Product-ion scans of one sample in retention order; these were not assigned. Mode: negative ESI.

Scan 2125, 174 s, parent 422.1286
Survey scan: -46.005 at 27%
TALL, above 20% of base peak: 78.959, 134.045, 287.069, 287.088. MEDIUM, 5-20%: 100.035, 140.011, 196.041, 205.072, 269.085, 288.050, 288.065, 297.245, 341.229, 344.054, 352.220, 386.143.

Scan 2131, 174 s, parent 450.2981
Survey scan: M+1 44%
TALL, above 20% of base peak: 196.037, 210.056, 253.217, 418.293, 418.319, 450.300. MEDIUM, 5-20%: 78.958, 134.042, 140.014, 203.949, 210.066, 225.180, 239.239, 253.248, 253.259, 254.215, 267.070, 316.074, 320.259, 356.296, 362.109, 389.247.

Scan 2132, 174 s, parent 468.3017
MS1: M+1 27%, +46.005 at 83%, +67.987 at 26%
TALL, above 20% of base peak: 134.045, 333.094, 418.305, 432.307, 450.297. MEDIUM, 5-20%: 78.961, 135.046, 239.230, 251.095, 253.223, 255.229, 286.091, 320.068, 375.232, 400.213, 416.281, 419.320, 431.174, 432.114, 432.318, 450.008, 451.025.

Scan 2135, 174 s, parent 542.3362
TALL, above 20% of base peak: 281.249, 492.335, 509.283. MEDIUM, 5-20%: 152.996, 282.251.

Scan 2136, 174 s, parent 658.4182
TALL, above 20% of base peak: 492.338, 509.293, 658.425. MEDIUM, 5-20%: 281.244, 490.332, 492.316, 493.364. SHORT, below 5%: 134.044, 168.044, 224.061, 242.125, 271.066, 357.137.

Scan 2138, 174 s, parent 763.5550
TALL, above 20% of base peak: 713.555. MEDIUM, 5-20%: 689.540, 714.558.

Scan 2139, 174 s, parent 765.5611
TALL, above 20% of base peak: 689.540, 713.548, 715.580. MEDIUM, 5-20%: 688.540, 714.565, 716.561.

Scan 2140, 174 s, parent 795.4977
TALL, above 20% of base peak: 92.928, 713.570, 715.565. MEDIUM, 5-20%: 94.924, 94.979, 689.558, 714.565, 716.550, 745.498, 745.540, 745.578, 765.508, 765.574. SHORT, below 5%: 79.955, 689.573, 716.587, 745.517, 765.546, 765.597, 766.515.

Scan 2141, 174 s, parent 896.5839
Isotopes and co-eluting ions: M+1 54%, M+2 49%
TALL, above 20% of base peak: 896.575. MEDIUM, 5-20%: 713.563, 715.561, 745.552, 795.652, 860.596. SHORT, below 5%: 92.928, 94.976, 282.242, 680.529, 689.540, 713.596, 714.561, 716.531, 716.576, 745.486, 795.403, 795.502, 795.549, 795.561, 858.590, 861.594.

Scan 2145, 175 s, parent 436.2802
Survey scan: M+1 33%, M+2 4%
TALL, above 20% of base peak: 140.016, 196.037, 239.233, 436.277. MEDIUM, 5-20%: 78.959, 116.049, 122.010, 128.049, 130.064, 142.065, 158.057, 375.215, 375.234. SHORT, below 5%: 41.999, 98.027, 116.055, 130.072, 197.037, 204.065, 247.068, 264.029, 393.241.

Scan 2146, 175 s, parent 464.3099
TALL, above 20% of base peak: 196.039, 464.314. MEDIUM, 5-20%: 78.962, 140.009, 224.070, 267.269, 403.254, 436.277. SHORT, below 5%: 142.969, 168.044, 197.969, 204.063, 239.233, 267.235.

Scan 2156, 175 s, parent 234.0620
TALL, above 20% of base peak: 119.037, 162.048, 163.062, 191.050. MEDIUM, 5-20%: 41.999, 66.000, 66.010, 79.956, 121.031, 135.033, 145.050, 147.033, 173.041, 178.039, 192.042.

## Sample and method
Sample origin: Homo sapiens
Instrument: ABI Sciex 6600 TripleTOF
Preparation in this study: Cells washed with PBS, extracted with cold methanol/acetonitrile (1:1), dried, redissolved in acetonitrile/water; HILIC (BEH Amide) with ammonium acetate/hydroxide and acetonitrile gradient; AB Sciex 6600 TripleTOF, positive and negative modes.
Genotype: wild type
Strain: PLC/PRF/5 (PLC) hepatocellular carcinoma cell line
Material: Cultured cells
Run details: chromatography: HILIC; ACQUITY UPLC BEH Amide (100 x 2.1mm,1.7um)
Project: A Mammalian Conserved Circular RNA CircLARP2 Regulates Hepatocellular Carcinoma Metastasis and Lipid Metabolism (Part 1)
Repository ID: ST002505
